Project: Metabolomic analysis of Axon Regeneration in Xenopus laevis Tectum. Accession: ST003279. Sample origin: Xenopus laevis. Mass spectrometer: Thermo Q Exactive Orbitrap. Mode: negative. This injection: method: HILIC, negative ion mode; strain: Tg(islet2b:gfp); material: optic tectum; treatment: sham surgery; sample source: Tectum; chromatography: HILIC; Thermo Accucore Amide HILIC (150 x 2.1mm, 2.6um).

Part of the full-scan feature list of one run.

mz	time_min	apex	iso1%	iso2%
128.9586	9.75	1.2e4	-	-
172.8672	9.75	1.1e4	-	-
127.0003	9.75	1.0e4	-	-
172.9935	9.75	9.5e3	-	-
102.9557	9.75	9.2e3	-	-
170.9435	9.75	8.4e3	-	-
421.2271	9.75	7.8e3	-	-
82.9707	9.75	7.5e3	-	-
235.0836	9.75	6.5e3	-	-
238.9316	9.75	4.8e3	-	-
129.9748	9.75	4.6e3	-	-
172.0873	9.76	4.4e4	-	-
180.9725	9.76	3.3e4	-	-
190.9280	9.76	1.7e4	-	-
248.9606	9.76	1.3e4	-	-
174.9555	9.76	1.2e4	-	-
226.9658	9.76	7.1e3	-	-
119.0339	9.76	6.6e3	-	-
113.9879	9.76	3.7e3	-	-
180.9724	9.83	1.8e4	-	-
248.9605	9.83	8.3e3	-	-
80.9735	9.96	7.8e3	-	-
105.0180	9.96	7.5e3	-	-
160.8413	9.97	5.4e4	-	-
164.8354	9.97	1.9e4	-	-
180.9724	9.97	1.7e4	-	-
82.9707	9.97	1.6e4	-	-
208.0643	9.97	1.5e4	-	-
82.9529	9.97	8.8e3	-	-
119.0339	9.97	8.2e3	-	-
158.9777	9.97	8.0e3	-	-
128.9585	9.97	6.9e3	-	-
248.9606	9.97	6.1e3	-	-
174.9554	10.04	2.8e4	-	-
158.9777	10.04	1.3e4	-	-
132.8668	10.04	1.0e4	-	-
127.0002	10.04	5.8e3	-	-
172.0873	10.08	3.8e4	10	-
208.0644	10.08	2.5e4	-	-
180.9725	10.08	2.3e4	-	-
92.0058	10.08	2.1e4	-	-
188.9712	10.08	1.1e4	-	-
119.0339	10.08	1.0e4	-	-
421.2272	10.08	6.9e3	-	-
218.0933	10.08	5.8e3	-	-
158.8460	10.08	5.4e3	-	-
194.9882	10.08	3.1e3	-	-
158.9901	10.08	3.0e3	-	-
105.0182	10.20	6.5e4	-	-
174.9555	10.20	4.7e4	-	-
172.0874	10.20	4.5e4	-	-
180.9725	10.20	2.5e4	-	-
164.8354	10.20	2.4e4	-	-
102.9557	10.20	1.9e4	-	-
158.9778	10.20	1.4e4	-	-
119.0339	10.20	1.3e4	-	-
242.9436	10.20	1.2e4	-	-
127.0003	10.20	9.2e3	-	-
190.9279	10.20	8.5e3	-	-
248.9605	10.20	8.5e3	-	-
256.9594	10.20	8.4e3	-	-
218.0932	10.20	7.3e3	-	-
170.9436	10.20	7.0e3	-	-
204.9438	10.20	6.3e3	-	-
134.8651	10.20	5.6e3	-	-
105.9593	10.20	4.9e3	-	-
129.9748	10.20	4.6e3	-	-
136.8621	10.20	4.4e3	-	-
158.9903	10.20	3.2e3	-	-
130.9563	10.20	3.1e3	-	-
105.0182	10.25	3.0e4	-	-
134.8649	10.31	5.9e3	-	-
172.0873	10.32	5.8e4	-	-
188.9712	10.32	3.5e4	-	-
208.0643	10.32	3.5e4	-	-
158.9777	10.32	1.7e4	-	-
127.0003	10.32	1.5e4	-	-
421.2271	10.32	1.3e4	-	-
210.0614	10.32	1.2e4	-	-
128.9585	10.32	1.2e4	-	-
119.0339	10.32	1.1e4	-	-
248.9605	10.32	8.1e3	-	-
180.9724	10.43	2.0e4	-	-
248.9606	10.43	7.6e3	-	-
91.0024	10.51	4.5e4	-	-
80.9735	10.51	3.9e3	-	-
112.9845	10.55	4.0e4	-	-
134.8639	10.55	3.1e3	-	-
128.9584	10.55	3.0e3	-	-
180.9725	10.57	2.1e4	-	-
127.0003	10.57	1.4e4	-	-
172.0873	10.64	6.2e4	-	-
188.9712	10.64	4.4e4	-	-
132.8668	10.64	2.5e4	-	-
105.9593	10.64	5.3e3	-	-
105.0182	10.69	6.0e4	-	-
180.9725	10.69	3.2e4	-	-
119.0339	10.69	2.4e4	-	-
127.0003	10.69	2.1e4	-	-
242.9436	10.69	2.0e4	-	-
92.0058	10.69	1.7e4	-	-
102.9557	10.69	1.6e4	-	-
248.9606	10.69	1.5e4	-	-
256.9594	10.69	1.4e4	-	-
82.9529	10.69	8.3e3	-	-
204.9438	10.69	7.9e3	-	-
158.8459	10.69	7.9e3	-	-
170.9436	10.69	6.0e3	-	-
218.0933	10.69	5.9e3	-	-
262.9766	10.69	4.2e3	-	-
316.9482	10.69	4.0e3	-	-
310.9314	10.69	3.9e3	-	-
107.9927	10.69	3.6e3	-	-
330.9641	10.69	3.2e3	-	-
158.9903	10.69	3.0e3	-	-
172.0874	10.71	5.5e4	-	-
208.0644	10.72	3.8e4	-	-
421.2272	10.72	1.7e4	-	-
93.0067	10.72	7.8e3	-	-
94.9893	10.72	5.7e3	-	-
119.0339	10.79	8.3e3	-	-
172.0874	10.88	2.7e4	-	-
208.0644	10.88	1.8e4	-	-
180.9724	10.88	1.6e4	-	-
128.9586	10.88	8.1e3	-	-
134.8651	10.88	5.1e3	-	-
194.9883	10.88	3.6e3	-	-
174.9555	10.90	4.1e4	-	-
134.8639	10.90	7.5e3	-	-
80.9736	10.97	6.1e4	-	-
208.0644	10.97	3.2e4	-	-
180.9725	10.97	2.2e4	-	-
119.0339	10.97	1.8e4	-	-
421.2273	10.97	1.5e4	-	-
134.8639	10.97	1.4e4	-	-
210.0614	10.97	9.4e3	-	-
134.8650	10.97	8.4e3	-	-
105.9593	10.97	6.5e3	-	-
172.0874	11.02	6.0e4	-	-
188.9713	11.02	4.2e4	-	-
132.8669	11.02	2.1e4	-	-
127.0003	11.02	1.5e4	-	-
134.8651	11.02	1.1e4	-	-
112.9845	11.13	5.4e4	-	-
174.9555	11.14	5.7e4	-	-
172.0873	11.14	4.8e4	-	-
208.0643	11.14	3.2e4	-	-
180.9725	11.14	2.2e4	-	-
132.8669	11.14	1.9e4	-	-
119.0339	11.14	1.9e4	-	-
127.0003	11.14	1.7e4	-	-
242.9436	11.14	1.3e4	-	-
421.2271	11.14	1.3e4	26	-
256.9594	11.14	9.4e3	-	-
248.9606	11.14	8.5e3	-	-
235.0836	11.14	7.4e3	-	-
136.8621	11.14	5.2e3	-	-
134.8639	11.23	3.7e3	-	-
160.8413	11.26	6.6e4	-	-
174.9555	11.26	4.9e4	-	-
180.9725	11.26	2.3e4	-	-
127.0003	11.26	1.7e4	-	-
105.0182	11.26	1.0e4	-	-
248.9606	11.26	9.3e3	-	-
80.9736	11.32	3.6e4	-	-
82.9707	11.32	1.4e4	-	-
164.9265	11.32	1.1e4	-	-
105.9593	11.32	5.8e3	-	-
316.9482	11.32	3.3e3	-	-
174.9554	11.33	4.1e4	-	-
190.9279	11.33	3.5e4	-	-
170.8702	11.33	3.1e4	-	-
134.8639	11.33	2.2e4	-	-
204.9437	11.33	2.2e4	-	-
172.8672	11.33	1.9e4	-	-
158.8459	11.33	1.8e4	-	-
180.9725	11.33	1.8e4	-	-
180.8991	11.33	1.6e4	-	-
119.0339	11.33	1.2e4	-	-
242.9436	11.33	1.1e4	-	-
248.9606	11.33	9.4e3	-	-
128.9586	11.33	9.2e3	-	-
184.8859	11.33	8.8e3	-	-
197.8075	11.33	8.6e3	-	-
421.2270	11.33	7.9e3	-	-
166.8324	11.33	7.8e3	-	-
258.9161	11.33	7.5e3	-	-
195.8104	11.33	7.2e3	-	-
186.8830	11.33	5.8e3	-	-
158.9778	11.33	4.6e3	-	-
248.8871	11.33	4.4e3	-	-
170.9435	11.33	4.4e3	-	-
218.9595	11.33	4.1e3	-	-
189.9310	11.33	4.0e3	-	-
80.9736	11.39	4.7e4	-	-
92.0058	11.39	1.6e4	-	-
82.9529	11.39	1.4e4	-	-
93.0067	11.39	4.8e3	-	-
134.8639	11.44	2.0e4	-	-
174.9555	11.47	5.7e4	-	-
